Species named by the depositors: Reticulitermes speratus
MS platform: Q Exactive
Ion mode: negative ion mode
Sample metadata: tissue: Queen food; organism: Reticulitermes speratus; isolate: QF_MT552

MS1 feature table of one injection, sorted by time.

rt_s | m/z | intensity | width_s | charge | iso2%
2205 | 345.156 | 1.5e4 | 184 | - | -
2205 | 253.955 | 1.3e4 | 19 | - | -
2205 | 433.208 | 1.2e4 | 16 | - | -
2207 | 378.981 | 1.2e4 | 41 | - | -
2209 | 849.599 | 3.5e4 | 10 | 1 | -
2209 | 822.581 | 2.9e4 | 10 | - | -
2209 | 900.597 | 2.7e4 | 10 | - | -
2209 | 391.032 | 1.4e4 | 78 | - | -
2213 | 687.543 | 5.4e4 | 10 | 1 | -
2213 | 306.938 | 2.9e4 | 98 | - | -
2213 | 353.896 | 1.8e4 | 33 | - | -
2213 | 342.052 | 1.5e4 | 46 | - | -
2215 | 233.930 | 9.9e4 | 9 | - | -
2215 | 744.557 | 9.5e4 | 11 | 1 | -
2215 | 568.772 | 8.6e4 | 9 | - | -
2215 | 229.937 | 6.9e4 | 9 | - | -
2215 | 351.868 | 6.0e4 | 9 | - | -
2215 | 416.847 | 5.9e4 | 9 | - | -
2215 | 356.831 | 5.0e4 | 11 | - | -
2215 | 236.930 | 3.8e4 | 15 | - | -
2215 | 420.842 | 3.8e4 | 9 | - | -
2215 | 344.865 | 3.7e4 | 15 | - | -
2215 | 360.881 | 3.2e4 | 15 | - | -
2215 | 369.844 | 3.0e4 | 15 | - | -
2215 | 315.893 | 2.7e4 | 11 | - | -
2215 | 342.825 | 2.6e4 | 17 | - | -
2215 | 221.946 | 2.3e4 | 11 | - | -
2215 | 246.864 | 2.3e4 | 13 | - | -
2215 | 251.982 | 2.1e4 | 21 | - | -
2215 | 440.925 | 1.9e4 | 52 | - | -
2215 | 237.888 | 1.8e4 | 11 | - | -
2215 | 311.852 | 1.5e4 | 15 | - | -
2215 | 386.993 | 1.3e4 | 73 | - | -
2217 | 309.857 | 5.2e4 | 11 | - | -
2217 | 306.859 | 3.2e4 | 11 | - | -
2217 | 322.887 | 2.2e4 | 15 | - | -
2217 | 241.946 | 2.0e4 | 35 | - | -
2217 | 319.889 | 2.0e4 | 13 | - | -
2217 | 256.893 | 1.7e4 | 28 | - | -
2217 | 340.987 | 1.7e4 | 33 | - | -
